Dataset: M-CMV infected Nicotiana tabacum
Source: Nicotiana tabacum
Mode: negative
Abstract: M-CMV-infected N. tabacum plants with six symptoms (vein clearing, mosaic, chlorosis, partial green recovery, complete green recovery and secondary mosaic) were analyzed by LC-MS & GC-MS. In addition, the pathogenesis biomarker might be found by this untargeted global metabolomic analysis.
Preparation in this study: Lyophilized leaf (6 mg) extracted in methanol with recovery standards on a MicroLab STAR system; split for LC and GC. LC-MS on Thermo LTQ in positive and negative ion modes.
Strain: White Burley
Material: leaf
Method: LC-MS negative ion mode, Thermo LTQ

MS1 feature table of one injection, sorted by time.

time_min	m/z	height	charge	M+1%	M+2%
4.49	395.2	2.0e3	-	-	-
4.49	396.3	1.1e3	-	-	-
4.49	447.2	1.1e3	-	-	-
4.49	499.2	1.1e3	-	-	-
4.49	448.4	8.1e2	-	-	-
4.49	258.5	7.0e2	-	-	-
4.50	307.2	3.4e3	-	-	-
4.50	272.9	1.4e3	-	-	-
4.50	541.1	1.1e3	-	-	-
4.50	634.3	1.0e3	-	-	-
4.50	364.6	8.8e2	-	-	-
4.50	244.1	8.3e2	-	-	-
4.50	714.5	7.6e2	-	-	-
4.50	526.7	6.6e2	-	-	-
4.51	435.4	4.7e3	1	27	-
4.51	519.4	2.1e3	1	49	-
4.51	421.2	2.1e3	-	-	-
4.51	275.2	1.7e3	-	-	-
4.51	573.4	1.6e3	-	-	-
4.51	280.6	1.5e3	-	-	-
4.51	498.6	1.1e3	-	-	-
4.51	407.3	1.0e3	-	-	-
4.51	372.3	1.0e3	-	-	-
4.51	497.2	1.0e3	-	-	-
4.51	491.2	7.9e2	-	-	-
4.51	409.0	1.8e3	-	-	-
4.51	370.8	9.9e2	-	-	-
4.51	392.6	9.6e2	-	-	-
4.51	481.2	6.9e2	-	-	-
4.51	713.8	6.7e2	-	-	-
4.51	617.3	6.7e2	-	-	-
4.52	409.4	2.1e3	-	-	-
4.52	478.4	1.6e3	-	-	-
4.52	479.4	1.1e3	-	-	-
4.52	623.9	9.9e2	-	-	-
4.52	533.2	8.1e2	-	-	-
4.52	602.0	7.9e2	-	-	-
4.52	196.1	7.9e2	-	-	-
4.52	432.5	7.3e2	-	-	-
4.52	469.3	7.1e2	-	-	-
4.53	86.3	1.9e3	-	-	-
4.53	465.3	1.7e3	-	-	-
4.53	440.3	1.4e3	-	-	-
4.53	373.0	1.3e3	-	-	-
4.53	546.8	1.1e3	-	-	-
4.53	352.6	8.9e2	-	-	-
4.53	621.5	8.7e2	1	45	-
4.54	475.3	1.3e3	-	-	-
4.54	731.7	9.1e2	-	-	-
4.54	571.1	8.4e2	-	-	-
4.54	739.5	7.9e2	1	72	-
4.54	500.4	7.6e2	-	-	-
4.54	388.5	7.6e2	-	-	-
4.54	473.4	7.4e2	-	-	-
4.54	517.6	7.3e2	-	-	-
4.54	574.6	7.0e2	-	-	-
4.54	575.5	6.9e2	-	-	-
4.54	338.4	6.9e2	-	-	-
4.54	395.8	6.6e2	-	-	-
4.55	321.4	2.8e3	-	-	-
4.55	319.4	2.5e3	-	-	-
4.55	394.9	1.2e3	-	-	-
4.55	322.3	1.1e3	-	-	-
4.55	320.4	1.1e3	-	-	-
4.55	416.9	9.8e2	-	-	-
4.55	705.0	8.1e2	-	-	-
4.55	488.5	6.6e2	-	-	-
4.56	307.2	3.2e3	-	-	-
4.56	321.2	2.4e3	-	-	-
4.56	361.2	1.6e3	-	-	-
4.56	771.4	4.1e3	1	43	14
4.56	264.9	1.9e3	-	-	-
4.56	263.1	1.2e3	-	-	-
4.56	324.4	9.6e2	-	-	-
4.56	738.5	8.9e2	-	-	-
4.56	535.2	8.7e2	-	-	-
4.56	235.1	8.6e2	-	-	-
4.56	661.3	7.9e2	-	-	-
4.56	646.6	7.8e2	-	-	-
4.56	442.6	7.7e2	-	-	-
4.56	537.3	7.3e2	-	-	-
4.56	218.2	6.7e2	-	-	-
4.56	502.7	6.6e2	-	-	-
4.57	220.3	1.0e3	-	-	-
4.57	525.1	9.1e2	-	-	-
4.57	377.2	9.0e2	-	-	-
4.57	403.4	8.0e2	-	-	-
4.57	452.4	7.9e2	-	-	-
4.57	605.6	7.9e2	-	-	-
4.57	339.0	7.7e2	-	-	-
4.57	455.3	7.4e2	-	-	-
4.57	819.7	6.8e2	-	-	-
4.58	327.2	5.2e3	-	-	-
4.58	433.1	3.7e3	1	24	-
4.58	715.0	2.1e3	1	50	-
4.58	323.4	1.8e3	-	-	-
4.58	644.6	9.7e2	-	-	-
4.58	411.1	8.7e2	-	-	-
4.58	965.4	8.4e2	-	-	-
4.58	524.0	7.4e2	-	-	-
4.58	667.4	7.2e2	-	-	-
4.58	546.3	7.1e2	-	-	-
4.58	390.8	7.1e2	-	-	-
4.58	409.8	6.9e2	-	-	-
4.58	506.9	6.6e2	-	-	-
4.59	357.5	1.9e3	-	-	-
4.59	317.4	9.7e2	-	-	-
4.59	368.2	7.9e2	-	-	-
4.59	777.3	7.8e2	-	-	-
4.59	665.6	7.6e2	-	-	-
4.59	505.1	6.9e2	-	-	-
4.59	820.8	6.9e2	1	67	-
4.60	96.3	1.6e3	-	-	-
4.60	559.2	1.3e3	-	-	-
4.60	723.4	9.7e2	1	62	-
4.60	787.3	9.7e2	-	-	-
4.60	561.3	9.5e2	-	-	-
4.60	588.4	8.5e2	-	-	-
4.60	381.1	7.7e2	-	-	-
4.60	224.1	7.7e2	-	-	-
4.60	252.0	7.6e2	-	-	-
4.60	615.2	7.4e2	-	-	-
4.60	517.1	7.4e2	-	-	-
4.60	272.2	7.3e2	-	-	-
4.60	645.4	7.1e2	-	-	-
4.60	301.2	7.1e2	-	-	-
4.60	650.6	6.8e2	-	-	-
4.60	385.3	1.7e3	-	-	-
4.60	264.3	1.3e3	-	-	-
4.60	390.2	1.2e3	-	-	-
4.61	539.6	1.7e3	-	-	-
4.61	408.9	1.3e3	-	-	-
4.61	538.7	7.5e2	-	-	-
4.61	432.4	7.4e2	-	-	-
4.62	254.6	3.5e3	-	-	-
4.62	315.1	1.7e3	1	24	-
4.62	212.1	1.5e3	-	-	-
4.62	457.4	1.4e3	-	-	-
4.62	673.4	8.9e2	-	-	-
4.62	524.7	7.8e2	-	-	-
4.62	359.3	7.6e2	-	-	-
4.62	406.6	7.4e2	-	-	-
4.62	541.5	7.3e2	-	-	-
4.62	620.6	7.1e2	-	-	-
4.63	601.2	1.2e3	-	-	-
4.63	805.5	7.7e2	-	-	-
4.63	525.6	7.2e2	-	-	-
4.63	462.5	7.1e2	-	-	-
4.64	583.0	5.6e3	1	36	16
4.64	289.1	2.2e3	1	28	-
4.64	417.3	9.3e2	-	-	-
4.64	695.6	8.8e2	-	-	-
4.64	684.6	8.8e2	-	-	-
4.64	440.2	8.8e2	-	-	-
4.64	605.2	7.7e2	-	-	-
4.64	358.4	7.6e2	-	-	-
4.64	488.7	7.1e2	-	-	-
4.64	733.2	6.6e2	-	-	-
4.64	418.8	1.0e3	-	-	-
4.64	247.1	9.0e2	-	-	-
4.64	717.2	8.4e2	-	-	-
4.64	627.3	8.4e2	-	-	-
4.64	687.7	7.6e2	-	-	-
4.65	355.4	2.4e3	-	-	-
4.65	250.2	2.0e3	-	-	-
4.65	323.3	1.8e3	-	-	-
4.65	222.3	1.4e3	-	-	-
4.65	409.3	7.8e2	-	-	-
4.65	589.2	6.6e2	-	-	-
4.66	704.9	1.4e3	-	-	-
4.66	536.9	1.0e3	-	-	-
4.66	389.1	8.2e2	-	-	-
4.66	569.3	7.1e2	-	-	-
4.66	657.1	7.0e2	-	-	-
4.67	369.2	1.8e3	-	-	-
4.67	795.7	1.3e3	-	-	-
4.67	537.3	1.1e3	-	-	-
4.67	418.3	1.0e3	-	-	-
4.67	482.4	8.1e2	-	-	-
4.67	643.3	7.1e2	-	-	-
4.67	744.8	6.6e2	-	-	-
4.68	348.6	1.3e3	-	-	-
4.68	641.3	1.3e3	-	-	-
4.68	578.6	1.0e3	-	-	-
4.68	407.3	7.8e2	-	-	-
4.68	678.9	6.9e2	-	-	-
4.68	144.2	3.2e3	-	-	-
4.68	370.4	1.3e3	-	-	-
4.68	563.3	1.1e3	-	-	-
4.68	240.1	1.0e3	-	-	-
4.68	807.8	7.9e2	-	-	-
4.68	642.7	7.6e2	-	-	-
4.68	354.7	7.3e2	-	-	-
4.69	367.2	2.3e3	-	-	-
4.69	665.4	1.8e3	-	-	-
4.69	351.3	1.4e3	-	-	-
4.69	559.6	1.1e3	-	-	-
4.69	597.4	1.1e3	1	61	-
4.69	419.2	1.0e3	-	-	-
4.69	352.5	7.4e2	-	-	-
4.69	450.8	7.2e2	-	-	-
4.70	217.1	2.4e3	-	-	-
4.70	393.3	9.9e2	-	-	-
4.70	336.4	9.4e2	-	-	-
4.70	459.3	8.2e2	-	-	-
4.70	416.3	7.9e2	-	-	-
4.70	776.4	7.9e2	-	-	-
4.70	778.7	6.6e2	-	-	-
4.71	453.4	2.7e3	-	-	-
4.71	239.1	2.1e3	-	-	-
4.71	375.1	1.6e3	-	-	-
4.71	272.8	1.5e3	-	-	-
4.71	368.2	1.4e3	-	-	-
4.71	565.3	1.2e3	-	-	-
4.71	566.6	9.9e2	-	-	-
4.71	527.3	7.5e2	-	-	-
4.71	607.8	7.0e2	-	-	-
4.71	502.4	6.6e2	-	-	-
4.72	209.1	3.0e3	-	-	-
4.72	337.3	2.1e3	1	34	-
4.72	483.2	1.8e3	-	-	-
4.72	357.4	1.1e3	-	-	-
4.72	518.4	9.3e2	-	-	-
4.72	434.5	8.4e2	-	-	-
4.72	374.2	6.9e2	-	-	-
4.73	250.8	4.3e3	-	-	-
4.73	356.7	2.4e3	-	-	-
4.73	111.1	2.1e3	-	-	-
4.73	683.5	1.2e3	-	-	-
4.73	499.5	1.2e3	-	-	-
4.73	484.5	1.2e3	-	-	-
4.73	667.5	1.0e3	-	-	-
4.73	500.5	9.4e2	-	-	-
4.73	326.5	7.9e2	-	-	-
4.73	292.2	7.4e2	-	-	-
4.73	674.7	6.6e2	-	-	-
4.73	372.9	1.5e3	-	-	-
4.73	499.3	1.4e3	-	-	-
4.73	736.8	1.1e3	1	65	-
4.73	599.4	1.1e3	-	-	-
4.73	259.0	8.8e2	-	-	-
4.73	536.9	8.8e2	-	-	-
4.73	604.4	6.9e2	-	-	-
4.74	341.3	4.9e3	-	-	-
4.74	195.0	2.2e3	-	-	-
4.74	567.2	1.6e3	-	-	-
4.74	671.2	1.3e3	-	-	-
4.74	396.5	1.0e3	-	-	-
4.74	539.2	9.6e2	-	-	-
4.74	436.4	8.7e2	-	-	-
4.74	605.9	8.7e2	-	-	-
4.74	581.8	8.7e2	-	-	-
4.74	673.6	7.7e2	-	-	-
4.74	422.7	6.9e2	-	-	-
4.75	567.5	2.7e3	-	-	-
4.75	417.1	1.9e3	-	-	-
4.75	236.4	9.9e2	-	-	-
4.75	286.9	8.7e2	-	-	-
4.75	723.2	7.7e2	-	-	-
4.75	705.4	7.3e2	-	-	-
4.76	270.3	2.8e3	-	-	-
4.76	323.2	1.2e3	-	-	-
4.76	261.2	1.1e3	-	-	-
4.76	420.3	9.1e2	-	-	-
4.76	509.2	8.3e2	-	-	-
4.76	477.5	8.1e2	-	-	-
4.76	877.0	7.9e2	-	-	-
4.76	344.6	7.5e2	-	-	-
4.76	646.6	7.2e2	-	-	-
4.76	815.6	6.7e2	-	-	-
4.76	630.6	6.6e2	-	-	-
4.76	335.2	1.7e3	-	-	-
4.76	817.6	1.1e3	-	-	-
4.76	799.3	1.1e3	-	-	-
4.76	421.3	9.2e2	-	-	-
4.76	390.9	8.5e2	-	-	-
4.76	479.3	8.2e2	-	-	-
4.76	473.1	8.0e2	-	-	-
4.76	822.8	7.8e2	-	-	-
4.76	753.0	7.2e2	-	-	-
4.76	419.4	7.2e2	-	-	-
4.76	631.4	6.6e2	-	-	-
4.77	329.2	4.1e3	1	26	-
4.77	568.6	1.7e3	-	-	-
4.77	399.0	1.6e3	1	24	-
4.77	228.3	1.4e3	-	-	-
4.77	356.0	1.2e3	-	-	-
4.77	480.3	1.0e3	-	-	-
4.77	388.8	1.0e3	-	-	-
4.77	504.8	1.0e3	-	-	-
4.77	602.7	1.0e3	1	59	-
4.77	559.1	9.5e2	-	-	-
4.77	397.4	9.4e2	-	-	-
4.77	686.8	9.4e2	-	-	-
4.77	847.3	8.4e2	-	-	-
4.77	830.9	7.0e2	-	-	-
4.77	649.5	6.9e2	-	-	-
4.78	395.3	4.0e3	-	-	-
4.78	334.4	3.8e3	-	-	-
4.78	236.9	1.0e3	-	-	-
4.78	428.3	8.0e2	-	-	-
4.78	717.2	7.0e2	-	-	-
4.78	301.2	7.0e2	-	-	-
4.79	328.4	2.5e3	-	-	-
4.79	343.3	2.2e3	-	-	-
4.79	498.9	1.2e3	-	-	-
4.79	415.1	9.9e2	-	-	-
4.79	661.1	8.8e2	-	-	-
4.79	366.7	8.0e2	-	-	-
4.79	776.0	7.8e2	-	-	-
4.79	176.1	7.6e2	-	-	-
4.80	327.4	4.8e3	-	-	-
4.80	707.4	2.0e3	-	-	-
4.80	709.5	1.6e3	-	-	-
4.80	372.6	1.4e3	-	-	-
4.80	647.7	9.5e2	-	-	-
4.80	813.2	7.9e2	-	-	-
4.80	358.1	7.4e2	-	-	-
4.80	315.3	2.4e3	-	-	-
4.80	483.1	2.4e3	-	-	-
4.80	423.3	2.1e3	1	42	-
4.80	673.3	1.7e3	1	50	-
4.80	561.4	1.3e3	-	-	-
4.80	566.8	9.8e2	-	-	-
4.80	733.1	7.9e2	-	-	-
4.80	632.9	7.9e2	-	-	-
4.80	379.2	7.0e2	-	-	-
4.81	526.6	1.9e3	-	-	-
4.81	517.2	9.8e2	-	-	-
4.81	589.1	9.6e2	-	-	-
4.81	652.3	6.8e2	-	-	-
4.82	357.5	1.3e3	-	-	-
4.82	728.8	8.3e2	-	-	-
4.82	730.1	7.6e2	-	-	-
4.82	599.1	6.9e2	-	-	-
4.83	250.9	3.4e3	-	-	-
4.83	508.4	1.5e3	-	-	-
4.83	400.9	1.4e3	-	-	-
4.83	790.9	1.1e3	-	-	-
4.83	552.4	9.1e2	-	-	-
4.83	712.9	9.0e2	-	-	-
4.83	676.8	8.2e2	-	-	-
4.83	791.4	7.7e2	-	-	-
4.83	475.3	7.4e2	-	-	-
4.83	832.6	7.1e2	-	-	-
4.83	639.2	6.8e2	-	-	-
4.84	575.3	2.9e3	1	30	-
4.84	307.1	2.0e3	-	-	-
4.84	440.6	1.4e3	-	-	-
4.84	577.3	9.2e2	-	-	-
4.84	449.3	8.1e2	-	-	-
4.84	457.4	7.7e2	-	-	-
4.84	388.2	7.2e2	-	-	-
4.84	320.5	7.2e2	-	-	-
4.84	642.4	6.8e2	-	-	-
4.85	228.8	5.8e3	-	-	-
4.85	383.3	2.8e3	1	24	-
4.85	861.4	1.4e3	-	-	-
4.85	439.1	8.7e2	-	-	-
4.85	642.9	8.5e2	-	-	-
4.85	304.4	7.6e2	-	-	-
4.85	565.3	6.7e2	-	-	-
4.85	351.3	2.4e3	-	-	-
4.85	499.3	2.0e3	-	-	-
4.85	524.6	1.1e3	-	-	-
4.85	687.9	8.8e2	-	-	-
4.86	299.3	4.6e3	1	24	-
4.86	863.3	3.2e3	-	-	-
4.86	356.7	2.6e3	-	-	-
4.86	645.4	2.2e3	-	-	-
4.86	523.4	1.7e3	-	-	-
4.86	266.6	1.3e3	-	-	-
4.86	539.4	9.4e2	-	-	-
4.86	473.5	8.4e2	-	-	-
4.86	819.7	8.0e2	-	-	-
4.86	465.3	7.7e2	-	-	-
4.86	606.7	7.5e2	-	-	-
4.86	669.6	6.9e2	-	-	-
4.86	746.1	6.7e2	-	-	-
4.87	348.4	1.1e3	-	-	-
4.87	440.3	9.0e2	-	-	-
4.87	624.7	8.1e2	-	-	-
4.87	713.8	7.3e2	-	-	-
4.87	462.6	7.3e2	-	-	-
4.88	521.4	3.0e3	-	-	-
4.88	221.0	2.0e3	-	-	-
4.88	352.6	1.8e3	-	-	-
4.88	413.1	1.6e3	-	-	-
4.88	126.1	1.5e3	-	-	-
4.88	563.4	1.3e3	-	-	-
4.88	588.5	1.2e3	-	-	-
4.88	543.3	1.1e3	1	51	-
4.88	604.3	9.0e2	-	-	-
4.88	695.0	8.0e2	-	-	-
4.88	623.4	6.6e2	-	-	-
4.89	619.5	3.6e3	1	43	-
4.89	694.5	1.2e3	-	-	-
4.89	989.3	1.2e3	-	-	-
4.89	967.4	7.5e2	-	-	-
4.89	420.5	7.5e2	-	-	-
